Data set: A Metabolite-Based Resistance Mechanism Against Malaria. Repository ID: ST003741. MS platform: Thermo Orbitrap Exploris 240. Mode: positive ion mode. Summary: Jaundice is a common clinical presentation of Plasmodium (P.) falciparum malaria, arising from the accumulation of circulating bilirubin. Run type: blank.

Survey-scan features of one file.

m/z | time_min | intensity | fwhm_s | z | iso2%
760.2185 | 14.51 | 1.3e4 | 16 | - | -
187.1437 | 14.51 | 1.0e4 | 29 | - | -
144.1016 | 14.51 | 1.0e4 | 11 | - | -
841.1105 | 14.52 | 3.4e4 | 9 | - | -
195.9931 | 14.52 | 1.2e4 | 27 | - | -
172.1692 | 14.52 | 1.0e4 | 31 | - | -
799.1572 | 14.54 | 1.6e4 | 6 | - | -
282.9045 | 14.55 | 1.0e4 | 5 | - | -
387.8350 | 14.57 | 1.2e4 | 83 | - | -
893.0552 | 14.58 | 1.4e4 | 10 | - | -
346.2219 | 14.58 | 1.1e4 | 11 | - | -
334.2218 | 14.60 | 1.3e4 | 78 | - | -
140.1261 | 14.60 | 1.1e4 | 22 | - | -
616.1756 | 14.60 | 1.1e4 | 12 | - | -
890.7045 | 14.61 | 5.3e4 | 5 | - | -
139.0495 | 14.61 | 1.6e4 | 64 | - | -
757.2009 | 14.61 | 1.3e4 | 16 | - | -
331.2086 | 14.61 | 1.2e4 | 6 | - | -
170.0961 | 14.61 | 1.1e4 | 9 | - | -
841.5553 | 14.63 | 2.6e4 | 10 | - | -
797.1051 | 14.63 | 2.4e4 | 10 | - | -
840.9984 | 14.63 | 1.5e4 | 8 | - | -
304.8954 | 14.63 | 1.4e4 | 13 | - | -
199.9876 | 14.63 | 1.2e4 | 28 | - | -
351.8433 | 14.63 | 1.1e4 | 13 | - | -
144.0652 | 14.63 | 9.9e3 | 14 | - | -
843.6090 | 14.64 | 2.4e4 | 5 | - | -
329.0047 | 14.64 | 1.2e4 | 21 | - | -
314.9429 | 14.64 | 1.2e4 | 12 | - | -
425.3659 | 14.64 | 1.0e4 | 11 | - | -
171.0074 | 14.64 | 1.0e4 | 6 | - | -
890.8821 | 14.66 | 3.7e4 | 7 | - | -
182.9807 | 14.66 | 1.2e4 | 14 | - | -
202.9983 | 14.66 | 1.2e4 | 13 | - | -
314.1803 | 14.66 | 1.1e4 | 6 | - | -
158.1172 | 14.67 | 1.3e4 | 28 | - | -
284.1699 | 14.67 | 1.2e4 | 21 | - | -
185.1281 | 14.67 | 1.0e4 | 15 | - | -
354.2844 | 14.67 | 1.0e4 | 23 | - | -
890.6448 | 14.69 | 2.4e4 | 9 | - | -
163.9647 | 14.69 | 1.1e4 | 22 | - | -
173.1169 | 14.71 | 1.2e4 | 5 | - | -
198.1485 | 14.71 | 1.1e4 | 34 | - | -
894.1725 | 14.72 | 1.4e4 | 10 | - | -
341.2428 | 14.72 | 1.2e4 | 75 | - | -
106.0860 | 14.74 | 1.1e4 | 62 | - | -
101.1152 | 14.75 | 1.2e4 | 62 | - | -
200.1641 | 14.75 | 1.1e4 | 10 | - | -
841.0534 | 14.77 | 2.3e4 | 12 | - | -
155.1064 | 14.77 | 1.1e4 | 6 | - | -
179.1175 | 14.77 | 1.1e4 | 11 | - | -
144.1017 | 14.77 | 9.6e3 | 9 | - | -
843.5524 | 14.78 | 2.1e4 | 7 | 1 | -
841.6125 | 14.78 | 1.9e4 | 11 | - | -
297.8632 | 14.78 | 1.2e4 | 19 | - | -
298.2736 | 14.78 | 9.9e3 | 10 | - | -
237.9544 | 14.78 | 9.9e3 | 9 | - | -
230.1747 | 14.80 | 1.0e4 | 13 | - | -
354.2844 | 14.81 | 1.2e4 | 18 | - | -
352.2323 | 14.81 | 1.2e4 | 48 | - | -
843.7209 | 14.83 | 2.4e4 | 10 | - | -
392.3728 | 14.83 | 1.3e4 | 7 | - | -
235.1536 | 14.83 | 1.2e4 | 10 | - | -
142.0972 | 14.83 | 1.1e4 | 9 | - | -
857.6686 | 14.83 | 1.0e4 | 5 | - | -
799.4738 | 14.84 | 1.7e4 | 7 | - | -
841.1097 | 14.84 | 1.6e4 | 12 | - | -
162.9806 | 14.84 | 1.2e4 | 10 | - | -
527.4338 | 14.84 | 1.0e4 | 8 | - | -
796.9995 | 14.86 | 3.4e4 | 16 | - | -
273.9164 | 14.86 | 1.8e4 | 195 | - | -
797.3162 | 14.86 | 1.7e4 | 18 | - | -
890.4681 | 14.86 | 1.6e4 | 13 | - | -
757.3499 | 14.86 | 1.5e4 | 6 | - | -
75.1025 | 14.86 | 9.7e3 | 9 | - | -
797.0525 | 14.87 | 2.7e4 | 17 | - | -
799.4218 | 14.87 | 1.8e4 | 35 | - | -
843.0564 | 14.87 | 1.8e4 | 7 | - | -
180.1016 | 14.87 | 1.2e4 | 22 | - | -
796.9474 | 14.89 | 3.4e4 | 5 | - | -
199.9876 | 14.89 | 1.3e4 | 26 | - | -
564.3578 | 14.89 | 1.2e4 | 16 | - | -
185.1838 | 14.89 | 1.0e4 | 17 | - | -
685.2020 | 14.90 | 1.3e4 | 16 | - | -
241.1835 | 14.90 | 1.1e4 | 9 | - | -
163.1227 | 14.90 | 1.1e4 | 5 | - | -
351.8432 | 14.90 | 1.1e4 | 12 | - | -
422.3834 | 14.90 | 9.9e3 | 6 | - | -
307.8921 | 14.92 | 2.0e4 | 45 | - | -
343.3312 | 14.92 | 1.3e4 | 40 | - | -
346.2219 | 14.92 | 1.0e4 | 10 | - | -
779.6990 | 14.94 | 1.6e4 | 23 | - | -
890.9401 | 14.95 | 3.9e4 | 12 | - | -
62.0599 | 14.95 | 1.3e4 | 16 | - | -
799.3157 | 14.97 | 2.6e4 | 17 | - | -
72.0442 | 14.97 | 1.1e4 | 26 | - | -
857.6680 | 14.98 | 2.7e4 | 5 | - | -
857.2674 | 14.98 | 2.2e4 | 15 | 2 | -
846.4348 | 14.98 | 1.8e4 | 10 | - | -
384.3102 | 14.98 | 1.1e4 | 21 | - | -
